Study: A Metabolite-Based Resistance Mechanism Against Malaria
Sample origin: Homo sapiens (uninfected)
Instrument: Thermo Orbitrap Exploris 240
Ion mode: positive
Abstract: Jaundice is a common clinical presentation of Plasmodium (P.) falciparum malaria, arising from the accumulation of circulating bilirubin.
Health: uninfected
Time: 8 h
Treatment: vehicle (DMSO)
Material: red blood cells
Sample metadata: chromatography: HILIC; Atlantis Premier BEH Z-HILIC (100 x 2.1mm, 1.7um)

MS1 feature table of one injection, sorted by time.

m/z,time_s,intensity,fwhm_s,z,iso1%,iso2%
287.0531,426,7.0e4,8,-,-,-
116.0765,426,5.7e4,5,-,-,-
225.1263,426,5.2e4,62,-,-,-
123.0914,426,5.0e4,10,-,-,-
74.0784,427,5.3e5,5,-,-,-
170.9696,427,2.1e5,7,-,-,-
64.0156,427,2.0e5,24,-,-,-
278.1164,427,2.0e5,9,1,11,-
408.1308,427,8.2e4,6,-,-,-
217.9954,427,7.9e4,7,-,-,-
186.9434,427,7.5e4,11,-,-,-
218.9933,427,6.2e4,12,-,-,-
240.9751,427,5.9e4,10,-,-,-
239.9773,427,5.8e4,8,-,-,-
430.1128,427,5.1e4,5,-,-,-
122.0841,427,4.6e4,7,-,-,-
309.0350,427,4.4e4,7,-,-,-
163.1155,428,1.5e5,4,-,-,-
601.3180,428,1.1e5,7,1,35,-
228.1590,428,9.6e4,11,-,-,-
294.1543,428,8.9e4,21,-,-,-
260.0197,428,4.8e4,11,-,-,-
288.0509,428,4.8e4,6,-,-,-
316.0722,428,4.7e4,7,-,-,-
176.0081,428,4.7e4,11,-,-,-
226.1433,429,5.3e4,20,-,-,-
203.2226,430,1.7e5,11,-,-,-
132.1016,431,4.1e5,9,-,-,-
113.1071,431,2.8e5,4,-,-,-
241.1623,432,9.4e4,26,-,-,-
263.1362,432,5.3e4,31,-,-,-
194.1172,433,5.1e5,27,-,-,-
113.1071,433,3.1e5,5,-,-,-
64.0156,433,2.3e5,6,-,-,-
162.1069,433,1.7e5,8,-,-,-
217.1042,433,9.3e4,31,-,-,-
388.3163,433,6.2e4,16,1,22,-
157.1333,433,6.0e4,24,-,-,-
103.1227,433,4.8e4,22,-,-,-
184.9852,433,5.0e5,11,-,-,-
130.1588,433,4.3e5,6,-,-,-
195.1225,433,3.1e5,17,-,-,-
116.1067,433,5.1e4,24,-,-,-
75.0996,434,2.5e5,13,-,-,-
190.1434,434,1.3e5,6,-,-,-
113.1071,435,3.1e5,8,-,-,-
162.1074,435,2.8e5,8,-,-,-
143.1540,435,7.5e4,24,-,-,-
144.1380,435,7.0e4,58,-,-,-
88.0755,436,2.8e5,15,-,-,-
84.9110,436,2.6e5,3,-,-,-
102.1275,436,1.6e5,30,-,-,-
375.3210,436,6.4e4,17,-,-,-
115.1228,437,2.7e5,38,-,-,-
173.0781,437,6.2e4,18,-,-,-
86.9084,438,5.3e5,3,-,-,-
198.0757,438,6.1e4,9,-,-,-
409.1532,438,5.3e4,6,-,-,-
131.1621,438,4.6e4,27,-,-,-
146.1174,439,4.7e5,6,-,-,-
79.0210,439,1.9e5,32,-,-,-
117.1384,439,6.3e4,65,-,-,-
241.1653,439,4.9e4,8,-,-,-
236.1490,439,4.3e4,8,-,-,-
132.1017,440,3.9e5,11,-,-,-
200.0680,440,2.6e5,8,-,-,-
182.1648,440,1.2e5,22,-,-,-
214.1434,440,1.0e5,10,-,-,-
162.1214,440,5.5e4,5,-,-,-
130.1588,441,4.5e5,6,-,-,-
162.1175,441,3.1e5,6,-,-,-
162.1186,441,1.9e5,5,-,-,-
184.1804,441,1.3e5,30,-,-,-
240.1801,441,1.1e5,20,1,11,-
284.2062,441,9.1e4,36,-,-,-
261.1303,441,7.9e4,30,-,-,-
143.0812,441,5.2e4,11,-,-,-
84.9098,442,1.6e5,6,-,-,-
190.1257,442,7.6e4,87,-,-,-
90.9764,442,5.0e4,23,-,-,-
192.9758,442,4.4e4,55,-,-,-
194.1172,443,5.2e5,11,-,-,-
215.1386,443,4.6e5,5,1,11,-
165.0577,443,1.0e5,7,-,-,-
75.0996,444,2.6e5,9,-,-,-
72.0806,444,2.1e5,5,-,-,-
189.1230,444,1.4e5,9,-,-,-
113.1071,444,3.2e5,11,-,-,-
125.9375,444,2.0e5,8,-,-,-
210.1961,444,7.5e4,32,-,-,-
414.1671,444,7.0e4,6,-,-,-
279.0928,444,4.5e4,44,-,-,-
305.1476,445,1.9e5,5,-,-,-
307.1430,445,8.6e4,5,-,-,-
201.9898,445,6.0e4,5,-,-,-
325.0580,445,4.3e4,7,-,-,-
146.1649,446,3.1e5,8,1,9,-
139.1227,446,2.2e5,80,-,-,-
184.1804,446,1.5e5,5,-,-,-
127.9349,446,9.1e4,8,-,-,-
69.0446,446,8.1e4,37,-,-,-
251.1361,446,8.1e4,3,-,-,-
258.8988,446,6.2e4,3,-,-,-
132.1017,447,4.1e5,7,-,-,-
122.9239,447,2.8e5,6,-,-,-
230.1514,447,2.2e5,5,-,-,-
246.1080,447,2.1e5,6,-,-,-
189.0521,447,1.2e5,11,-,-,-
390.2590,447,1.0e5,5,-,-,-
168.8722,447,7.0e4,6,-,-,-
166.0859,447,6.0e4,17,-,-,-
118.1224,447,5.1e4,64,-,-,-
102.0911,448,4.7e5,5,-,-,-
203.2226,448,3.4e5,8,1,11,-
323.2169,448,3.3e5,4,-,-,-
201.0651,448,8.5e4,4,-,-,-
402.2588,448,6.3e4,6,-,-,-
315.1564,448,5.8e4,10,-,-,-
86.9096,448,4.8e4,10,-,-,-
142.9923,448,4.6e4,7,-,-,-
188.1009,449,5.3e5,5,-,-,-
140.9946,449,4.3e5,4,-,-,-
233.0782,449,3.9e5,10,1,10,7
124.9223,449,2.1e5,3,-,-,-
165.0542,449,1.6e5,8,-,-,-
321.1305,449,1.5e5,14,-,-,-
284.0293,449,1.2e5,3,-,-,-
190.1434,450,4.7e5,5,1,10,-
202.1434,450,4.5e5,9,1,11,-
203.1386,450,1.6e5,6,-,-,-
289.1407,450,8.6e4,12,-,-,-
241.1476,450,8.4e4,12,-,-,-
241.1627,450,8.0e4,5,-,-,-
445.2919,450,6.4e4,27,-,-,-
136.0754,450,6.1e4,6,-,-,-
401.2658,450,5.6e4,10,-,-,-
241.0946,450,5.0e4,4,-,-,-
277.1043,451,4.6e5,12,1,15,12
368.2191,451,1.5e5,12,1,20,-
156.0420,451,1.1e5,10,-,-,-
347.1826,451,8.2e4,12,-,-,-
363.0712,451,7.6e4,4,-,-,-
171.0744,451,6.0e4,6,-,-,-
409.1828,451,5.5e4,35,-,-,-
266.1514,451,5.3e4,17,-,-,-
371.2550,451,4.7e4,10,-,-,-
473.3231,451,4.7e4,7,-,-,-
257.9926,452,5.0e5,11,1,10,14
264.0126,452,1.3e5,13,-,-,-
459.3076,452,7.6e4,9,-,-,-
365.1565,452,7.6e4,12,-,-,-
415.2814,452,6.5e4,18,-,-,-
240.0993,452,4.3e4,6,-,-,-
76.0391,453,1.4e5,92,-,-,-
302.9874,453,9.3e4,6,-,-,-
60.3037,455,1.6e5,5,-,-,-
222.9402,455,7.3e4,4,-,-,-
503.3336,455,6.1e4,26,-,-,-
405.2242,455,5.6e4,31,-,-,-
338.0397,456,2.5e5,5,-,-,-
208.8897,456,1.5e5,5,-,-,-
517.3492,456,4.5e4,20,-,-,-
593.8376,456,4.4e4,15,-,-,-
300.0839,457,4.7e5,5,1,17,-
341.9537,457,1.0e5,11,-,-,-
276.8709,457,9.6e4,28,-,-,-
509.8762,457,8.4e4,6,-,-,-
364.7791,457,4.9e4,14,-,-,-
431.9351,457,4.3e4,9,-,-,-
122.9212,458,3.2e5,6,-,-,-
425.9150,458,1.3e5,12,-,-,-
270.8548,458,9.9e4,38,-,-,-
122.9173,458,7.2e4,10,-,-,-
489.3180,458,5.9e4,24,-,-,-
450.7380,458,5.8e4,13,-,-,-
523.7362,458,4.7e4,23,-,-,-
206.8789,459,1.7e5,10,-,-,-
360.8321,459,8.0e4,22,-,-,-
182.0574,460,2.8e5,5,-,-,-
144.1016,460,2.6e5,4,-,-,-
190.9116,460,1.5e5,26,-,-,-
122.9285,460,1.2e5,8,-,-,-
114.8925,460,7.2e4,17,-,-,-
881.0746,460,7.0e4,9,-,-,-
123.9276,461,4.9e5,12,-,-,-
274.8729,461,4.7e5,28,-,-,-
214.0836,461,4.7e5,5,-,-,-
210.8817,461,4.6e5,12,-,-,-
290.8553,461,4.0e5,9,-,-,-
122.9272,461,3.6e5,7,-,-,-
122.9210,461,3.1e5,5,-,-,-
526.7564,461,2.1e5,21,-,-,-
290.8606,461,1.6e5,9,-,-,-
282.8155,461,1.5e5,14,-,-,-
292.8341,461,1.4e5,11,-,-,-
458.7856,461,1.1e5,7,-,-,-
354.8159,461,1.1e5,31,-,-,-
104.0704,461,1.1e5,6,-,-,-
458.7480,461,1.1e5,10,-,-,-
166.9504,461,9.4e4,12,-,-,-
532.7014,461,8.6e4,9,-,-,-
694.6785,461,8.3e4,11,-,-,-
374.8230,461,7.5e4,6,-,-,-
292.8537,461,7.2e4,10,-,-,-
206.8941,461,7.1e4,8,-,-,-
542.7513,461,6.3e4,6,-,-,-
79.1839,461,6.1e4,8,-,-,-
356.8120,461,5.6e4,16,-,-,-
522.7380,461,4.9e4,17,-,-,-
366.7766,461,4.7e4,12,-,-,-
879.0758,461,4.6e4,10,-,-,-
378.8040,462,5.3e5,10,-,-,-
280.8180,462,2.4e5,13,-,-,-
358.8340,462,2.4e5,23,-,-,-
837.5934,462,2.3e5,8,-,-,-
836.5939,462,2.2e5,7,-,-,-
442.7952,462,2.2e5,23,-,-,-
290.8305,462,1.0e5,14,-,-,-
444.7933,462,8.9e4,19,-,-,-
752.6330,462,8.4e4,8,-,-,-
298.0446,462,8.0e4,6,-,-,-
439.7750,462,5.4e4,21,-,-,-
796.1143,462,4.6e4,13,-,-,-
798.6100,463,5.1e5,8,1,14,24
112.8955,463,2.8e5,15,-,-,-
294.8487,463,2.7e5,10,-,-,-
882.5715,463,2.4e5,8,1,22,27
60.5257,463,2.2e5,8,-,-,-
838.5922,463,2.2e5,8,1,53,-
797.6143,463,2.1e5,8,-,-,-
69.6328,463,2.0e5,7,-,-,-
292.8362,463,1.9e5,6,-,-,-
72.7121,463,1.5e5,10,-,-,-
610.7176,463,1.2e5,12,-,-,-
754.6311,463,1.0e5,7,1,40,-
78.9619,463,1.0e5,7,-,-,-
69.8548,463,9.8e4,7,-,-,-
448.7403,463,8.5e4,14,-,-,-
528.7545,463,7.7e4,22,-,-,-
534.6992,463,7.2e4,13,-,-,-
616.6621,463,7.1e4,8,-,-,-
696.6770,463,6.3e4,7,-,-,-
839.0944,463,5.6e4,12,-,-,-
838.0952,463,5.6e4,13,-,-,-
618.6603,463,5.3e4,9,-,-,-
778.6394,463,5.2e4,11,-,-,-
73.2116,463,5.1e4,8,-,-,-
132.1210,464,3.7e5,3,-,-,-
81.9876,464,2.3e5,15,-,-,-
124.9285,464,1.6e5,13,-,-,-
753.6323,464,1.3e5,7,-,-,-
880.0751,464,8.1e4,8,-,-,-
292.8317,464,6.9e4,13,-,-,-
210.8878,464,6.0e4,8,-,-,-
438.7772,464,5.8e4,25,-,-,-
380.8020,464,4.9e4,8,-,-,-
114.8936,464,4.7e4,13,-,-,-
72.7114,464,4.6e4,10,-,-,-
114.6930,464,4.4e4,7,-,-,-
355.8137,465,1.4e5,31,-,-,-
123.1028,466,6.1e4,33,-,-,-
271.8527,468,7.6e4,39,-,-,-
195.1224,468,6.6e4,17,-,-,-
184.9852,468,2.4e5,5,-,-,-
277.1043,469,5.1e5,21,-,-,-
132.1017,469,4.9e5,53,-,-,-
182.0574,469,2.5e5,5,-,-,-
612.7158,469,6.0e4,21,-,-,-
162.1072,469,5.2e4,4,-,-,-
233.0782,470,4.7e5,20,1,9,7
156.0419,470,1.6e5,28,-,-,-
162.1157,470,8.2e4,7,-,-,-
190.1434,471,1.3e5,9,-,-,-
289.1407,471,7.6e4,20,1,19,-
279.1101,471,6.1e4,27,-,-,-
103.0387,472,1.2e5,8,-,-,-
166.0859,472,5.7e4,10,-,-,-
371.2552,472,5.4e4,20,1,28,-
102.0911,472,5.1e4,8,-,-,-
198.0757,472,4.7e4,7,-,-,-
182.0574,473,3.0e5,7,-,-,-
357.2396,473,6.9e4,22,-,-,-
118.0860,474,4.7e5,9,-,-,-
253.2635,474,5.8e4,31,-,-,-
510.7826,474,5.5e4,14,-,-,-
74.0949,474,5.0e4,13,-,-,-
267.1102,475,4.8e4,14,-,-,-
202.1434,476,1.2e5,15,1,13,-
210.0888,476,7.7e4,21,-,-,-
190.1257,476,7.0e4,33,-,-,-
231.0990,476,7.0e4,18,-,-,-
200.1278,476,5.0e4,21,-,-,-
189.0521,477,2.4e5,22,1,9,-
616.1755,477,1.1e5,29,-,-,-
315.1563,477,7.9e4,28,-,-,-
198.0636,477,7.4e4,26,-,-,-
147.1683,477,6.7e4,28,-,-,-
426.8215,477,6.1e4,16,-,-,-
266.1513,478,9.3e4,25,-,-,-
136.0615,478,8.9e4,113,-,-,-
264.8441,478,7.1e4,23,-,-,-
118.0860,480,5.6e5,13,-,-,-
130.1588,480,4.3e5,19,-,-,-
342.8602,480,4.5e4,22,-,-,-
287.0804,481,6.2e4,29,-,-,-
104.1068,481,5.8e4,32,-,-,-
617.1788,481,5.2e4,29,-,-,-
305.1477,481,5.0e5,23,1,11,-
242.1577,481,1.5e5,25,-,-,-
258.8990,481,7.3e4,22,-,-,-
344.2273,481,5.1e4,30,-,-,-
146.1173,482,8.9e4,29,-,-,-
190.9791,482,4.8e4,27,-,-,-
339.8399,482,4.3e4,21,-,-,-
166.0859,483,5.9e4,13,-,-,-
160.1806,483,5.4e4,27,-,-,-
118.1224,483,4.6e4,29,-,-,-
307.1432,484,1.9e5,23,-,-,-
231.1700,484,1.1e5,19,1,13,-
214.1047,484,7.4e4,14,-,-,-
270.0848,485,1.2e5,6,-,-,-
184.9852,487,4.6e5,26,1,8,8
324.0774,487,2.6e5,8,1,10,7
246.1081,487,1.0e5,16,-,-,-
277.0890,487,5.6e4,6,-,-,-
225.1264,488,6.5e4,25,-,-,-
306.1455,488,6.5e4,10,-,-,-
183.0584,488,5.5e4,10,-,-,-
286.1216,488,4.5e4,11,-,-,-
260.1060,489,2.5e5,11,1,15,-
219.0262,489,7.7e4,11,-,-,-
184.0941,489,5.9e4,11,-,-,-
198.0524,490,9.4e4,10,-,-,-
103.1228,490,7.1e4,27,-,-,-
167.0125,490,5.9e4,29,-,-,-
251.1849,490,5.9e4,30,-,-,-
247.1083,490,5.8e4,8,-,-,-
210.1961,491,6.8e4,31,-,-,-
144.1381,491,6.2e4,29,-,-,-
345.1304,491,5.1e4,12,-,-,-
309.2267,491,4.3e4,28,-,-,-
194.1172,492,4.5e5,8,-,-,-
368.2192,492,2.5e5,28,1,20,-
139.1228,492,2.3e5,27,1,9,-
186.9807,492,2.0e5,28,-,-,-
184.1805,492,1.7e5,28,-,-,-
69.0446,492,7.6e4,30,-,-,-
261.1305,492,6.3e4,14,-,-,-
214.0837,493,3.9e5,6,1,8,7
198.1098,493,2.0e5,6,1,8,-
144.9566,493,9.2e4,28,-,-,-
176.1226,493,8.8e4,8,-,-,-
117.1384,493,7.6e4,29,-,-,-
116.1068,493,6.3e4,31,-,-,-
173.0782,493,5.4e4,12,-,-,-
155.0103,493,4.6e4,6,-,-,-
140.9956,493,4.4e4,22,-,-,-
64.0156,494,2.0e5,25,-,-,-
176.1234,494,8.9e4,7,-,-,-
97.0758,494,7.7e4,29,-,-,-
89.1071,494,7.3e4,13,-,-,-
139.9877,494,5.3e4,27,-,-,-
130.1588,495,4.6e5,10,-,-,-
115.1228,495,3.4e5,28,1,7,-
72.0807,495,2.8e5,30,-,-,-
182.1649,495,1.3e5,30,-,-,-
114.0911,495,1.3e5,28,-,-,-
100.1119,495,1.2e5,31,-,-,-
90.0911,495,1.2e5,39,-,-,-
256.1751,495,1.1e5,25,-,-,-
217.1043,495,9.7e4,14,-,-,-
143.1541,495,8.5e4,29,-,-,-
156.1493,495,6.0e4,27,-,-,-
268.1036,495,5.5e4,111,-,-,-
394.3522,495,5.3e4,27,-,-,-
424.3627,495,4.9e4,28,-,-,-
380.3366,495,4.5e4,26,-,-,-
203.0523,495,4.4e4,9,-,-,-
159.1490,495,4.4e4,29,-,-,-
240.1803,495,4.3e4,17,-,-,-
194.1172,495,5.3e5,4,-,-,-
113.1071,495,3.9e5,31,1,7,-
112.8955,495,2.8e5,3,-,-,-
88.0755,495,2.8e5,32,-,-,-
239.1486,495,2.7e5,27,-,-,-
195.1226,495,2.6e5,26,1,11,-
160.0966,495,2.6e5,11,1,11,-
280.1387,495,1.3e5,4,-,-,-
188.1278,495,1.3e5,29,-,-,-
168.0686,495,1.2e5,4,-,-,-
300.2012,495,1.0e5,27,-,-,-
204.1227,495,1.0e5,31,-,-,-
96.9216,495,9.7e4,4,-,-,-
228.1955,495,8.9e4,24,-,-,-
172.1330,495,8.9e4,30,-,-,-
157.1333,495,8.5e4,29,-,-,-
170.1173,495,8.4e4,21,-,-,-
122.0810,495,7.9e4,4,-,-,-
114.8925,495,7.3e4,4,-,-,-
393.3385,495,6.9e4,3,-,-,-
